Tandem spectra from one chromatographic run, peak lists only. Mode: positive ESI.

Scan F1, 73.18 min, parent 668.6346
strong (>30%): 650.7592 651.6194
medium (5-30%): 367.4404 368.8029 526.2001 550.9158 608.3341 609.5397 610.4495 622.7003 624.2821 625.4277 626.7144 652.3802

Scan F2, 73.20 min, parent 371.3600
strong (>30%): 136.0894 162.1219 204.1912 234.2235 235.2171 244.1842 245.2056 259.2230 261.2555 275.3131 288.2806 289.3540 353.2507 355.1876

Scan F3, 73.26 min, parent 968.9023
strong (>30%): 683.6678 685.6432 711.6930 951.9930
medium (5-30%): 266.3302 601.5531 603.6349 617.7090 629.6333 657.6608 686.7151 687.7762 950.1714 951.1990

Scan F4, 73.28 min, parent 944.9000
strong (>30%): 645.6799 927.0581 927.9673
medium (5-30%): 575.5826 589.6628 603.6492 617.6425 619.6617 631.6294 643.6245 659.6975 660.7438 661.7332 910.0664

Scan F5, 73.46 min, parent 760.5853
strong (>30%): 184.0394
medium (5-30%): 742.8394
weak (<5%): 504.2802 505.1614 700.7262 741.9076 743.7375

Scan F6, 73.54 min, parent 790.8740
strong (>30%): 184.0737 790.8746
medium (5-30%): 185.0773 534.5988
weak (<5%): 125.0004 186.0783 296.3296 300.3259 356.3885 535.6016 592.6772 605.5502 772.8641 773.8679

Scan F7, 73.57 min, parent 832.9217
strong (>30%): 815.0427 816.0062
medium (5-30%): 184.1702 355.1579 356.1937 520.6299 576.7296 577.7181 590.7491 773.0498 788.9095
weak (<5%): 561.5921 798.1073

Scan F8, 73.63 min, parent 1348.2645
strong (>30%): 1331.4862
medium (5-30%): 743.7980 744.9272 746.8345 787.8076 788.7421 1067.0254 1068.0856 1241.5057 1271.7284 1285.4062 1289.3810 1303.9442 1330.4901

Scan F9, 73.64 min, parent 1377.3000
strong (>30%): 772.8768 1359.3950 1360.2338
medium (5-30%): 546.6355 760.8045 765.8562 773.7904 788.8024 799.0238 815.9662 816.7759 844.7838 1007.7548 1317.6899

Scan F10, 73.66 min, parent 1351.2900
strong (>30%): 764.8138 1291.5833 1333.2424 1333.9905
medium (5-30%): 712.6248 736.7129 737.9857 740.7877 746.4585 747.4626 1034.0319 1161.6553 1300.4310 1305.5428

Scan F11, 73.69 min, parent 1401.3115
strong (>30%): 798.8098 799.7566 826.8381 841.8292 869.8800 1384.5065
medium (5-30%): 786.8446 788.8629 797.0503 815.8340 868.7544 1341.6769 1344.5623 1385.6260

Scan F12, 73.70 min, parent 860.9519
strong (>30%): 843.1334 844.0638
medium (5-30%): 370.3208 561.6783 563.6845 575.6046 577.7242 589.5817 842.4077
weak (<5%): 300.3680 603.6951 604.8337 612.7118 800.7948

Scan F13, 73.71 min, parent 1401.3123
strong (>30%): 784.8751 785.7999 786.7892 798.8003 814.8300 826.7329 868.8741 1383.4731
medium (5-30%): 770.7269 812.7797 813.8174 848.1572 849.3879 1384.5148

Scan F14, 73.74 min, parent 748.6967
strong (>30%): 184.0734
medium (5-30%): 185.0766 186.0778
weak (<5%): 279.0538 339.7841 588.6540

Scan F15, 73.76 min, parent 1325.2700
strong (>30%): 593.8500 764.9132 1307.4706 1325.2762
medium (5-30%): 592.8331 694.6543 712.6697 736.7861 958.0566 1043.3306 1070.6653 1248.6846 1295.5203 1308.2424

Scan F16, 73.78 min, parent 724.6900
strong (>30%): 94.0518 106.9015 109.1014 111.1355 145.8371 182.8423 212.1089 275.1137 281.2658 292.2241 361.2740 425.3669 466.8489 607.6676

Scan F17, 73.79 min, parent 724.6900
strong (>30%): 369.4075 370.4269 371.4062 706.6975 707.6199
medium (5-30%): 361.3451 364.3285 390.3476 605.7373 646.4271 664.4672 665.3413 666.4688 705.8539

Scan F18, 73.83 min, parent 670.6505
strong (>30%): 553.7153 610.5987 611.5309 635.5650 652.7339 653.6748
medium (5-30%): 482.5552 551.7513 552.7515 554.3896 593.8022 627.2845 629.7392 654.6736

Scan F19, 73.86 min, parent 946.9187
strong (>30%): 647.6829 673.6795 675.7935 928.9187 929.9725
medium (5-30%): 563.6650 577.5494 603.7017 605.6185 645.7269 649.6683 661.6185 689.7533 912.0649

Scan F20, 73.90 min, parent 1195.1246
strong (>30%): 939.0576 1177.2247 1178.1990
medium (5-30%): 299.6981 559.6185 731.5372 784.9778 886.0099 890.1472 893.7449 938.0951 1135.1206 1149.2725 1151.1910

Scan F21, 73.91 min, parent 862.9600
strong (>30%): 862.9647
medium (5-30%): 97.1017 184.0737 282.3148 534.5924 563.5026 589.5158 590.6491 718.7763 774.8422 829.9193 844.9193
weak (<5%): 408.4594 842.1421

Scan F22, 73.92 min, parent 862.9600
strong (>30%): 563.6577 845.1815 846.0095
medium (5-30%): 549.5759 577.5398 589.6125 590.7448 591.6694 603.6404 606.7317 802.8959 827.8528 844.3129
weak (<5%): 774.9161

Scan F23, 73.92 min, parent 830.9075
strong (>30%): 184.0737
medium (5-30%): 109.1017 185.0777 284.2966 340.3599 562.5983
weak (<5%): 95.0856 97.1014 111.1176 418.4568 665.7325 734.1489

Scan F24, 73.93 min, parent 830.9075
strong (>30%): 812.8828 813.9440
medium (5-30%): 183.9662 562.6864

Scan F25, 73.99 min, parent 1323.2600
strong (>30%): 1305.4553
medium (5-30%): 633.9399 736.7972 1011.0846 1041.1189 1067.6124 1176.5656 1205.4614 1247.5446 1262.5615 1263.4969 1264.4690 1287.5392 1306.4362

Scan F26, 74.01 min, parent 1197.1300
strong (>30%): 914.9487 941.0842 1179.2313 1180.2963
medium (5-30%): 636.5506 829.7379 888.9471 889.9208 890.8623 892.8855 913.7823 916.7913 939.9825 1137.3337

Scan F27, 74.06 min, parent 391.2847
strong (>30%): 113.0921 149.0202 279.1463
medium (5-30%): 71.1046 167.0043 261.1113 373.3564

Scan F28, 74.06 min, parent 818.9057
strong (>30%): 818.9060
medium (5-30%): 184.0736
weak (<5%): 185.0775 300.3240 338.3822 356.3909 506.5661 534.5995 562.6288 566.6312 590.6568 800.8981

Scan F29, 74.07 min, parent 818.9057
strong (>30%): 800.9332 801.9335
medium (5-30%): 184.1071 547.4961 549.6644 562.7457 575.6056 590.5814 633.6691 758.8069
weak (<5%): 519.5439 521.5089 563.8215 580.6827

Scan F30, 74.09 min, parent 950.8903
strong (>30%): 651.7601 652.6906 934.1477 934.9679
medium (5-30%): 583.6211 650.9632 664.8550 669.6698 677.7661 678.7952 692.8531 706.8909 891.9067 933.4100

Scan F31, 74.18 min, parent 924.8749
strong (>30%): 603.6691 625.5911 651.7208 906.9537 907.8760
medium (5-30%): 601.5837 627.5750 629.6565 642.7395 665.7167 864.5712 866.7656 878.9011 889.9298

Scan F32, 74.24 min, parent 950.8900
strong (>30%): 651.6501 677.6520
medium (5-30%): 369.3033 551.6378 565.6633 585.7310 663.8209 820.0229 890.9042 933.0027 933.9385
weak (<5%): 650.0105 705.9104 932.2808

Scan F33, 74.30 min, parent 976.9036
strong (>30%): 106.8957 201.1273 329.1841 592.6712 677.6437 971.0492
medium (5-30%): 108.1055 146.9133 161.1304 219.2747 241.0651 277.1134 662.5858 707.2190

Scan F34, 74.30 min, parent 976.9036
strong (>30%): 651.7172 677.7605 959.2382 960.1211
medium (5-30%): 369.3795 577.6888 649.7460 675.7126 677.0346 703.7561 705.9014 941.1072 942.2313 958.3005

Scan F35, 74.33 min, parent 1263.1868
strong (>30%): 1245.5271 1246.3842
medium (5-30%): 437.6637 455.4538 575.6902 613.7599 658.5853 735.8545 818.0087 983.7179 1008.7251 1217.8219 1228.3555 1233.1473

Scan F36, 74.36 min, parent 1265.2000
strong (>30%): 1247.4934 1248.3961
medium (5-30%): 492.5466 577.7631 605.7246 713.9227 824.0238 981.7603 999.0367 1024.2731 1092.2329 1174.0344 1205.4740 1229.4600

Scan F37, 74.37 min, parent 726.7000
strong (>30%): 364.2988 390.3086 609.7664 708.6383
medium (5-30%): 359.3290 363.4212 370.3994 371.4274 388.3105 581.7781 608.7413 666.5792 667.6121 709.6866

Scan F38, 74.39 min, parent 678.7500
strong (>30%): 272.3099 300.3402 356.4406
medium (5-30%): 310.3565 339.3864 660.9514 661.7051
weak (<5%): 272.9761 590.7800 618.6240 622.7071 634.8280

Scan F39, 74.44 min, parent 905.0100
strong (>30%): 603.6283 605.6189 887.8488
medium (5-30%): 577.5966 604.6329 631.6583
weak (<5%): 579.6411 869.9199 886.4404

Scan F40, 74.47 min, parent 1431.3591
strong (>30%): 826.8988 869.8551 870.8014 1413.4617
medium (5-30%): 817.9108 827.9125 828.8298 844.0306 854.8037 868.8245 1370.8112 1371.6599 1373.5803 1414.4819

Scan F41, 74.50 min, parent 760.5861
strong (>30%): 184.0626
medium (5-30%): 184.8143 742.8986
weak (<5%): 504.5278 619.6968 702.6029 743.7274

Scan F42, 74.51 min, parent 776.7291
strong (>30%): 184.0735
medium (5-30%): 185.0776 272.2955 282.3157 296.3316 300.3265 520.5815
weak (<5%): 97.1010 106.9007 133.0867 164.0076 254.2853 492.5567 733.5046

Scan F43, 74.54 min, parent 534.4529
strong (>30%): 474.4653 516.4175 517.3989
medium (5-30%): 296.3603 393.2997 415.8640 433.7661 458.4493 476.3412 489.7687 490.7173 492.4260 499.4684 518.2184

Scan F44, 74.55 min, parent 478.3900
strong (>30%): 322.9149 360.8393 419.8532
medium (5-30%): 102.1281 263.9018 281.9126 304.9050 337.2747 418.8562
weak (<5%): 109.1011 123.1166 167.9939 359.8410 437.8640

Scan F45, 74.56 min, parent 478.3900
strong (>30%): 418.4103 419.6611 460.4537 461.4335
medium (5-30%): 337.3019 360.8611 420.3111 421.3048 422.3583 432.4554 442.2473 443.3337 447.4064 459.5065

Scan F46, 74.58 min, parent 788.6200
strong (>30%): 184.0202
medium (5-30%): 185.0919 522.6992 603.6899 770.0603 770.8486 771.6837
weak (<5%): 504.5281 520.5923 533.7228 534.6805 728.1620 728.8838 730.6869

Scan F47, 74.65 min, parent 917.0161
strong (>30%): 617.6208 899.0414 900.1018
medium (5-30%): 603.6594 631.7902 856.9482 881.9932
weak (<5%): 356.3201 589.7588 605.5308 615.6985 859.0610 874.7928 881.0042

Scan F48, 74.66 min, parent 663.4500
strong (>30%): 607.5014 646.8705
medium (5-30%): 551.4904 644.9556 645.8846
weak (<5%): 606.7983

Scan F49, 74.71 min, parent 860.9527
strong (>30%): 184.0736 860.9554
medium (5-30%): 185.0772 356.3903
weak (<5%): 90.0814 97.1013 153.1297 155.9157 167.9435 261.0784 316.0096 583.2883 703.8165 823.1817

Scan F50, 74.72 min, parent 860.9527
strong (>30%): 842.9126 843.9625
medium (5-30%): 589.7146 603.8851 800.6462
weak (<5%): 561.5608 563.5282 575.6389 801.5602 802.6627 814.9941 818.0116 825.0142 844.6357

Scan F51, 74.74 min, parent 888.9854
strong (>30%): 589.6061 871.0176 871.9779
medium (5-30%): 576.7438 591.8062 603.6919 604.7085 615.5229 828.8269 829.8508 845.0851 853.8163
weak (<5%): 577.6854 617.6923

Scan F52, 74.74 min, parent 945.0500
strong (>30%): 95.0857 109.1013 945.0502
medium (5-30%): 97.1012 123.1171 181.0140 211.0585 367.6854 405.7023 627.1837 628.3492 636.3776 746.0450 787.8427

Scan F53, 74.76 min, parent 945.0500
strong (>30%): 927.1851 928.0773
medium (5-30%): 645.7645
weak (<5%): 356.3915 370.3662 605.6957 617.6456 627.8124 631.7614 646.8040 884.1432 884.9633 910.1381 926.3376

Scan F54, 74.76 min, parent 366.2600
strong (>30%): 95.0852 97.1017 109.1014 123.1170 137.1317 154.0867 162.1276 175.8957 214.0542 284.2953 328.2158 348.2148 348.3242

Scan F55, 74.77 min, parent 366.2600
strong (>30%): 306.2389 348.2707 349.2858
medium (5-30%): 239.2556 266.3325 279.1727 292.2618 307.2334 308.2737 322.3523 324.1684 330.3465 331.3297 338.2880

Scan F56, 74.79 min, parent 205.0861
strong (>30%): 121.1015 135.1172 158.8725

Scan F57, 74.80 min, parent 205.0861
strong (>30%): 145.1823 148.9501 187.1483
medium (5-30%): 111.8625 121.1499 123.1078 143.1013 149.8935 177.1949 188.1181 188.8589 190.8544
weak (<5%): 162.8367

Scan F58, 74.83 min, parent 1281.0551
strong (>30%): 1264.2510
medium (5-30%): 517.5441 999.8103 1013.9756 1028.0370 1030.0345 1069.7932 1085.8868 1090.4722 1130.9767 1220.2703 1222.3606 1265.5421 1272.6892

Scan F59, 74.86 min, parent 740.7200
strong (>30%): 609.6752
medium (5-30%): 132.1385 608.6710
weak (<5%): 133.1416

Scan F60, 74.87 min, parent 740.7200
strong (>30%): 609.7714
medium (5-30%): 608.8190 722.7231
weak (<5%): 364.3326 467.5003 610.6171 680.6136 682.5945 697.6576 723.5520

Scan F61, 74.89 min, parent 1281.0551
strong (>30%): 1263.2247
medium (5-30%): 630.8005 685.8735 693.9216 882.5686 911.5565 1012.9650 1026.9362 1028.9180 1069.0934 1163.1014 1207.6874 1221.4531 1245.4291

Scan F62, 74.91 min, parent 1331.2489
strong (>30%): 1315.2959
medium (5-30%): 599.8282 743.7963 770.6122 771.8674 819.2964 859.1240 955.3447 1069.3491 1233.4037 1259.2976 1272.3949 1296.4655 1316.4739

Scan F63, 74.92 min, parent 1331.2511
strong (>30%): 1314.3242
medium (5-30%): 441.4539 667.8768 681.6251 761.7229 817.9766 822.1425 900.0719 1232.5538
weak (<5%): 325.3646 461.6968 733.8616 750.0321 1030.2833

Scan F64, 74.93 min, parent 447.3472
strong (>30%): 141.0635 289.1255
medium (5-30%): 85.1125 99.0902 307.1982 429.4391
weak (<5%): 149.0070 287.7502 387.2921 431.2827

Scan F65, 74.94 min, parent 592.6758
strong (>30%): 592.6761
weak (<5%): 284.3318

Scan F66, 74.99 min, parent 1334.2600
strong (>30%): 1317.3655
medium (5-30%): 552.8979 561.8568 581.4796 696.8477 1059.1816 1069.3679 1235.4586 1247.0590 1249.4656 1274.4406 1304.3107 1316.2888 1318.3992

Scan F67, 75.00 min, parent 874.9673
strong (>30%): 575.5902 603.6193 857.9368
medium (5-30%): 549.4651 576.6617 577.6517 601.6559 839.8699 857.0447
weak (<5%): 562.7946 590.9135 605.7561 629.6816 689.8474

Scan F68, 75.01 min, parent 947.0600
strong (>30%): 929.2783 930.0956
medium (5-30%): 647.8197 886.9335 928.4788
weak (<5%): 370.4481 577.6929 603.5631 633.7044 647.1550 675.7151 887.7430 903.0535

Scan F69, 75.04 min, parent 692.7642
strong (>30%): 328.3544
medium (5-30%): 356.3800 370.4031 538.6267 674.7017 675.6909
weak (<5%): 300.2880 329.0494

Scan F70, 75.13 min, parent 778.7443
strong (>30%): 95.0858 123.1187 184.0739 300.3255 356.9751 463.1172 468.5344 478.6978 549.0314 742.7792
medium (5-30%): 132.9090 200.9168 435.9291 661.9894

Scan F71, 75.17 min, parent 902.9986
strong (>30%): 603.6300 886.0754
medium (5-30%): 577.7272 590.7723 885.3440
weak (<5%): 591.8110 601.5377 604.6940 605.7561 629.6546 631.6425 646.8557 867.9137

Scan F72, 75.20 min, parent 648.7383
strong (>30%): 648.7385
medium (5-30%): 647.7279
weak (<5%): 648.3602 648.4584 648.5062 648.5527 648.9560 649.0554

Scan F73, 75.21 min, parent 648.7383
strong (>30%): 630.6844

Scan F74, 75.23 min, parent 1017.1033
strong (>30%): 106.8996 201.1278 824.9587 890.8600 960.9534
medium (5-30%): 99.8831 173.0633 234.8705 253.2740 258.7873 260.7664 365.0091 382.3379 507.5571

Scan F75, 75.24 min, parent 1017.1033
strong (>30%): 1000.1682
medium (5-30%): 605.7521 717.9207 957.1775 982.1646 999.0933
weak (<5%): 634.6387 689.5596 715.8191 716.8568 956.4153 981.1497 983.6056 1001.0510

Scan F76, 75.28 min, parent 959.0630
strong (>30%): 659.6816 941.0391 942.0721
medium (5-30%): 603.6593 631.6473 633.7583 657.7557 899.0718 924.2336
weak (<5%): 658.9935 677.7410 687.6150 899.7473 901.4504

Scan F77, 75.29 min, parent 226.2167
strong (>30%): 166.1028 167.1001 208.0942
medium (5-30%): 86.0905 141.0618 167.9933 169.1474 181.1656 184.1732 209.1346
weak (<5%): 155.1132 183.1843 192.2212 194.2199

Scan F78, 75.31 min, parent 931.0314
strong (>30%): 603.5992 629.6387 631.6524 913.1042 914.0497
medium (5-30%): 604.6924 605.6429 618.8210 619.8358 630.6615 657.5422 896.0088
weak (<5%): 632.5313 646.9315

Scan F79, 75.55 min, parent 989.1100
strong (>30%): 970.9661 972.1191 989.1187
medium (5-30%): 605.7002 687.8135 689.7565 928.9272
weak (<5%): 577.7166 715.6942 867.9631 872.4642 926.1361 929.9889 954.0258

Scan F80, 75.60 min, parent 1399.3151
strong (>30%): 1384.5708
medium (5-30%): 532.6226 709.7169 727.9778 899.8488 926.0178 962.0698 1056.3313 1228.2592 1232.1525 1302.2787 1357.5214 1365.3098 1382.9691

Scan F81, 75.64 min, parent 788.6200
strong (>30%): 184.0358 603.7160
medium (5-30%): 184.9079 730.7489 769.8467 770.9075 771.8470
weak (<5%): 186.0977 647.7745 728.8135 742.9995

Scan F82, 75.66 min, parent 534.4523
strong (>30%): 474.1814 475.0412 516.4937 517.3980
medium (5-30%): 324.3778 362.0779 416.0206 434.0014 473.4105 476.2256 489.5652 490.3876 499.4648 506.5664

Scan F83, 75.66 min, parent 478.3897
strong (>30%): 322.9150 360.8392 419.8533
medium (5-30%): 102.1280 263.9018 281.9126 304.9053 418.8571
weak (<5%): 97.0646 97.1013 109.1016 167.9937 337.2734 437.8617

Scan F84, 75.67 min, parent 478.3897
strong (>30%): 418.1788 460.4517 461.3313
medium (5-30%): 337.3121 419.1534 420.2486 421.1799 434.4136 435.3569 436.3926 443.2491 459.5253 462.3423 469.5736

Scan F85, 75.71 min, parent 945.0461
strong (>30%): 928.1158
medium (5-30%): 927.2314
weak (<5%): 619.9559 631.6285 884.7369 885.6030 886.9266 910.0464 926.2526 928.8964

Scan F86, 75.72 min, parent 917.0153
strong (>30%): 617.7343 899.1248 900.1559
medium (5-30%): 603.7375 631.5015 632.7726 643.6579 660.7310 829.7327 856.8787 857.6458 858.7233 881.4828 898.4733

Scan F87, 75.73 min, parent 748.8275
strong (>30%): 184.0737 300.3266
medium (5-30%): 338.3787 748.8315
weak (<5%): 185.0769 282.3164 660.7385

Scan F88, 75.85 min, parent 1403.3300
strong (>30%): 1385.9414 1386.7040
medium (5-30%): 553.6693 590.9401 763.8339 798.8760 799.7883 826.8632 870.9586 941.9321 1324.8372 1343.4343 1355.7699 1385.0210

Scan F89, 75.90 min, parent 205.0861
strong (>30%): 149.0554 187.1473
medium (5-30%): 67.0934 80.9825 121.1603 145.1105 147.1625 158.1454 163.0590 177.2252 188.1812
weak (<5%): 102.1106 202.0152

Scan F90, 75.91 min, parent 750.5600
strong (>30%): 300.3165 301.3378 338.3849 390.2698 707.6161 732.7511 733.6635
medium (5-30%): 302.3058 361.3469 626.6227 661.9105 663.1166 690.6710 731.9990

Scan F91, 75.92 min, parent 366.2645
strong (>30%): 348.2883
medium (5-30%): 278.2618 306.3163 307.1624 309.1627 322.2345 330.2986 331.3831 338.2544 349.3237
weak (<5%): 253.1212 292.2512 308.2032 321.2464

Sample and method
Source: Homo sapiens
Mass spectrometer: LTQ Orbitrap Velos
Preparation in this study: MPLEx chloroform/methanol extraction of cells; lipid (organic) phase dried and analysed by reversed-phase LC-MS/MS on LTQ Orbitrap Velos, positive mode, HSS T3 column.
Treatment: icMERS-CoV infection
Time: 48 h
Material: primary human airway epithelial cells
Extract: MPLEx chloroform/methanol, lipid phase
Method: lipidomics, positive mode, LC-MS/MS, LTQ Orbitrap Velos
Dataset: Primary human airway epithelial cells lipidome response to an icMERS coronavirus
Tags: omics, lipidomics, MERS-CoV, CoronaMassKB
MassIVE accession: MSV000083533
